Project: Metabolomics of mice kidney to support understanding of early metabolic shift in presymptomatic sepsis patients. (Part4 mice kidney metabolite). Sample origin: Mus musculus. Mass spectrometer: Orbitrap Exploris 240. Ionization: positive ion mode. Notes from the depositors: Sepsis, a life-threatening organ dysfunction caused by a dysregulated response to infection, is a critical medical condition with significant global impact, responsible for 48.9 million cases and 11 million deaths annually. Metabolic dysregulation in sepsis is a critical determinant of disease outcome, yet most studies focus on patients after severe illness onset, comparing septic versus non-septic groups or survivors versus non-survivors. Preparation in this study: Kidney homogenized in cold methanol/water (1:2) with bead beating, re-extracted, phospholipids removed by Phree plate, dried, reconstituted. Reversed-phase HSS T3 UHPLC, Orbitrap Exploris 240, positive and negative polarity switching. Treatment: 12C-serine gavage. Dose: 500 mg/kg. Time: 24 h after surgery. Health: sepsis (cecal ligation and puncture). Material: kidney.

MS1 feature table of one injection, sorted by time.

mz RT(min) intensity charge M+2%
613.368 5.88 3.2e5 - -
644.866 5.88 3.1e5 - -
608.691 5.88 2.9e5 3 -
312.153 5.89 1.6e6 - -
306.145 5.89 1.1e6 - -
493.288 5.89 9.2e5 2 -
256.850 5.89 7.9e5 3 -
300.217 5.89 7.4e5 - -
585.852 5.89 6.9e5 2 -
502.299 5.89 6.7e5 - -
205.071 5.89 5.2e5 - -
389.239 5.89 4.6e5 - -
435.282 5.89 4.5e5 - -
692.373 5.89 4.4e5 1 -
615.330 5.89 3.9e5 2 -
187.144 5.89 3.6e5 - -
612.875 5.89 3.3e5 - -
408.919 5.89 3.0e5 3 -
201.123 5.89 2.9e5 - -
423.579 5.89 2.9e5 - -
271.107 5.89 2.5e5 - -
571.327 5.89 2.4e5 3 -
465.293 5.89 2.4e5 - -
442.303 5.90 1.6e6 1 -
215.139 5.90 1.1e6 1 -
359.229 5.90 8.7e5 - -
499.256 5.90 7.2e5 2 -
522.304 5.90 6.6e5 - -
556.346 5.90 6.2e5 - -
726.834 5.90 4.2e5 2 -
629.326 5.90 3.8e5 - -
424.699 5.90 3.5e5 2 -
460.782 5.90 3.3e5 - -
375.260 5.90 3.0e5 - -
403.267 5.90 2.9e5 - -
331.198 5.91 1.6e6 1 61
281.099 5.91 9.9e5 - -
353.180 5.91 6.6e5 - -
347.192 5.91 6.3e5 - -
488.211 5.91 6.2e5 2 -
369.175 5.91 5.7e5 - -
318.202 5.91 5.0e5 - -
407.185 5.91 4.8e5 - -
393.212 5.91 4.2e5 - -
679.347 5.91 3.6e5 2 -
453.234 5.91 3.4e5 3 -
269.160 5.91 3.0e5 - -
677.706 5.91 3.0e5 3 -
565.334 5.91 2.8e5 - -
655.008 5.91 2.7e5 3 -
308.197 5.92 1.7e6 - -
253.128 5.92 6.5e5 - -
414.237 5.92 4.9e5 - -
607.854 5.92 4.6e5 - -
350.171 5.92 4.2e5 - -
314.717 5.92 3.5e5 - -
451.259 5.92 3.0e5 - -
566.294 5.92 2.9e5 - -
437.251 5.92 2.9e5 - -
436.217 5.92 2.5e5 - -
242.666 5.93 1.7e6 - -
304.187 5.93 9.2e5 - -
484.324 5.93 8.6e5 - -
393.726 5.93 6.1e5 2 -
509.955 5.93 6.1e5 3 -
326.169 5.93 6.0e5 - -
439.224 5.93 4.7e5 2 -
276.181 5.93 4.2e5 - -
693.895 5.93 3.0e5 2 -
159.102 5.93 3.0e5 - -
487.782 5.93 2.9e5 2 -
784.808 5.93 2.7e5 3 -
457.775 5.93 2.7e5 - -
561.303 5.93 2.6e5 - -
637.408 5.93 2.5e5 - -
258.170 5.93 2.5e5 - -
344.211 5.95 1.7e6 2 -
268.184 5.95 9.2e5 - -
584.839 5.95 9.1e5 2 -
278.117 5.95 7.3e5 - -
345.145 5.95 5.6e5 - -
393.266 5.95 5.1e5 - -
535.360 5.95 4.6e5 - -
279.137 5.95 3.0e5 - -
386.213 5.95 3.0e5 - -
527.790 5.95 2.7e5 - -
376.187 5.95 2.7e5 - -
360.213 5.95 2.6e5 - -
534.350 5.95 2.5e5 - -
445.268 5.95 2.4e5 - -
461.334 5.96 1.6e6 - -
313.122 5.96 1.0e6 1 -
373.281 5.96 7.6e5 1 -
755.077 5.96 7.4e5 3 -
388.219 5.96 4.9e5 - -
566.560 5.96 4.9e5 - -
394.744 5.96 4.6e5 - -
566.810 5.96 4.6e5 - -
552.969 5.96 4.5e5 3 -
557.809 5.96 3.9e5 2 -
